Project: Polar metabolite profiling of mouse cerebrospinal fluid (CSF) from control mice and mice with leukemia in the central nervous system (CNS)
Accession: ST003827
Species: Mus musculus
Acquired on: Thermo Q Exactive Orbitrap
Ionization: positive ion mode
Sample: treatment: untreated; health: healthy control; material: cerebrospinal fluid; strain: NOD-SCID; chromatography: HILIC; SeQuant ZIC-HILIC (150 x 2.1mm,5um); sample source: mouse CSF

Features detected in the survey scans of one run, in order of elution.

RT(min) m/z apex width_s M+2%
3.21 233.914 1.5e6 18 -
3.21 192.086 1.5e6 18 -
3.21 164.070 3.5e5 16 -
3.21 313.186 3.3e5 26 -
3.21 358.196 2.9e5 14 -
3.21 142.122 2.6e5 10 -
3.23 171.062 1.4e6 13 -
3.23 257.160 6.4e5 18 -
3.23 184.108 6.2e5 21 -
3.23 344.097 4.6e5 21 -
3.23 408.221 3.4e5 19 -
3.23 237.911 3.1e5 13 -
3.23 282.190 3.0e5 11 -
3.23 309.153 2.6e5 14 -
3.26 184.060 1.1e6 41 -
3.26 237.087 1.1e6 24 -
3.26 300.155 8.2e5 61 -
3.26 159.076 6.9e5 92 -
3.26 335.084 5.8e5 14 -
3.26 315.202 5.4e5 54 -
3.26 273.191 5.3e5 18 -
3.26 233.186 3.0e5 16 -
3.26 103.955 2.8e5 13 -
3.26 324.154 2.8e5 43 -
3.26 295.092 2.3e5 10 -
3.26 276.118 2.2e5 13 -
3.29 287.171 2.9e6 30 -
3.29 416.238 2.0e6 30 -
3.29 386.239 2.0e6 43 -
3.29 149.081 7.2e5 18 -
3.29 113.023 6.3e5 19 -
3.29 261.144 6.3e5 46 -
3.29 446.296 5.8e5 54 -
3.29 332.228 5.5e5 26 -
3.29 345.212 5.2e5 37 -
3.29 365.191 3.5e5 25 -
3.29 299.171 3.3e5 40 -
3.29 266.149 2.9e5 14 -
3.31 286.175 2.8e6 75 -
3.31 260.160 2.1e6 32 -
3.31 146.081 2.0e6 22 -
3.31 187.071 1.8e6 22 -
3.31 183.076 1.3e6 41 -
3.31 116.070 1.2e6 30 -
3.31 244.117 1.1e6 40 -
3.31 262.128 1.0e6 32 -
3.31 196.108 7.8e5 38 -
3.31 186.123 7.0e5 25 -
3.31 259.139 6.6e5 25 -
3.31 271.128 6.4e5 45 -
3.31 210.039 5.3e5 16 -
3.31 387.223 5.0e5 41 -
3.31 282.144 4.9e5 45 -
3.31 314.086 4.7e5 32 -
3.31 431.297 4.2e5 19 -
3.31 401.238 4.1e5 48 -
3.31 242.113 4.0e5 35 -
3.31 246.152 3.9e5 24 -
3.31 164.067 3.9e5 67 -
3.31 383.228 3.6e5 46 -
3.31 430.265 3.1e5 32 -
3.31 344.181 3.0e5 25 -
3.31 349.244 3.0e5 27 -
3.31 247.165 3.0e5 16 -
3.34 172.060 2.1e6 14 -
3.34 217.137 2.0e6 22 -
3.34 261.191 1.7e6 19 -
3.34 138.066 1.0e6 14 -
3.34 212.102 6.3e5 62 -
3.34 307.185 4.5e5 46 -
3.34 164.092 3.8e5 24 -
3.34 229.137 3.5e5 21 -
3.34 194.092 2.7e5 13 -
3.34 108.044 2.6e5 11 -
3.34 136.062 2.4e5 10 -
3.37 140.082 2.0e6 16 -
3.37 166.107 1.6e6 17 -
3.37 324.145 1.2e6 11 -
3.37 259.128 1.2e6 24 -
3.37 352.176 8.1e5 11 -
3.37 218.150 2.8e5 13 -
3.39 436.265 9.0e5 40 -
3.39 204.123 4.3e5 73 -
3.39 72.044 2.8e5 13 -
3.42 289.223 1.2e6 19 -
3.42 253.128 9.5e5 37 -
3.42 185.082 7.1e5 24 -
3.42 322.129 5.4e5 6 -
3.42 309.098 5.1e5 6 -
3.42 254.159 5.1e5 35 -
3.42 344.217 4.7e5 27 -
3.42 224.102 3.2e5 52 -
3.45 326.124 3.0e6 11 -
3.45 121.076 2.3e6 22 -
3.45 88.076 2.1e6 32 -
3.45 304.186 2.1e6 37 -
3.45 154.086 1.7e6 32 -
3.45 364.140 1.2e6 14 -
3.45 353.159 1.1e6 10 -
3.45 352.140 1.1e6 13 -
3.45 243.133 1.1e6 29 -
3.45 240.086 9.9e5 37 -
3.45 272.060 9.7e5 13 -
3.45 124.087 9.2e5 135 -
3.45 233.149 8.8e5 25 -
3.45 430.098 8.1e5 13 -
3.45 325.128 7.8e5 11 -
3.45 458.129 7.1e5 11 -
3.45 264.126 7.0e5 21 -
3.45 294.098 7.0e5 8 -
3.45 215.139 6.8e5 30 -
3.45 292.119 6.5e5 11 -
3.45 270.154 6.4e5 59 -
3.45 298.185 6.2e5 62 -
3.45 336.128 6.0e5 27 -
3.45 258.096 5.7e5 41 -
3.45 291.202 5.4e5 24 -
3.45 127.081 5.3e5 27 -
3.45 300.091 5.2e5 13 -
3.45 233.113 5.1e5 19 -
3.45 257.065 4.9e5 21 -
3.45 281.160 4.4e5 19 -
3.45 374.109 4.0e5 11 -
3.45 150.074 3.7e5 13 -
3.45 327.118 3.6e5 16 -
3.45 429.102 3.5e5 10 -
3.45 257.149 3.4e5 13 -
3.45 375.109 3.2e5 10 -
3.45 306.201 3.1e5 13 -
3.45 362.124 2.8e5 10 -
3.45 508.286 2.4e5 25 -
3.47 217.070 2.9e6 21 -
3.47 201.123 1.9e6 48 -
3.47 316.204 8.9e5 46 -
3.47 127.091 5.2e5 17 -
3.47 285.125 4.4e5 8 -
3.47 262.212 3.6e5 16 -
3.47 117.066 3.3e5 10 -
3.47 114.066 3.2e5 14 -
3.47 224.055 3.1e5 29 -
3.47 313.053 2.4e5 29 -
3.50 109.076 2.5e6 25 -
3.50 185.101 1.3e6 22 -
3.50 207.073 7.4e5 16 -
3.50 289.065 5.9e5 17 -
3.50 128.083 5.3e5 11 -
3.50 106.086 4.8e5 13 -
3.50 185.158 4.7e5 21 -
3.50 87.055 3.8e5 11 -
3.50 498.878 2.9e5 22 -
3.50 258.116 2.8e5 19 -
3.50 375.259 2.4e5 37 -
3.50 167.074 2.4e5 14 -
3.53 208.081 1.9e6 17 -
3.53 139.086 1.7e6 21 -
3.53 193.078 1.3e6 16 -
3.53 297.107 1.2e6 32 -
3.53 185.085 1.0e6 19 -
3.53 279.058 9.1e5 30 -
3.53 120.068 8.2e5 19 -
3.53 205.118 5.9e5 30 -
3.53 170.044 4.9e5 22 -
3.53 398.172 4.3e5 11 -
3.53 112.050 4.0e5 22 -
3.53 192.081 3.6e5 11 -
3.53 269.160 3.4e5 41 -
3.53 127.050 3.2e5 10 -
3.53 254.065 3.2e5 13 -
3.53 910.846 3.1e5 14 -
3.53 300.107 3.1e5 29 -
3.53 185.106 2.9e5 11 -
3.53 131.070 2.9e5 17 -
3.53 215.055 2.4e5 17 -
3.53 195.113 2.2e5 21 -
3.55 221.092 2.8e6 21 -
3.55 271.176 2.6e6 30 -
3.55 113.066 2.0e6 6 -
3.55 255.170 1.5e6 57 -
3.55 186.089 1.4e6 22 -
3.55 190.155 1.2e6 16 -
3.55 271.109 1.2e6 10 -
3.55 169.060 9.9e5 16 -
3.55 878.876 9.3e5 19 46
3.55 154.061 8.7e5 21 -
3.55 232.154 7.6e5 33 -
3.55 101.071 7.1e5 41 -
3.55 286.103 6.5e5 17 -
3.55 457.277 6.5e5 46 -
3.55 305.170 6.3e5 21 -
3.55 475.012 6.2e5 63 -
3.55 113.065 5.7e5 16 -
3.55 277.139 5.6e5 16 -
3.55 112.112 5.2e5 14 -
3.55 175.107 4.6e5 32 -
3.55 238.071 4.4e5 17 -
3.55 476.004 4.3e5 70 -
3.55 392.287 4.2e5 63 -
3.55 347.192 4.0e5 35 -
3.55 218.074 3.8e5 13 -
3.55 135.055 3.5e5 35 -
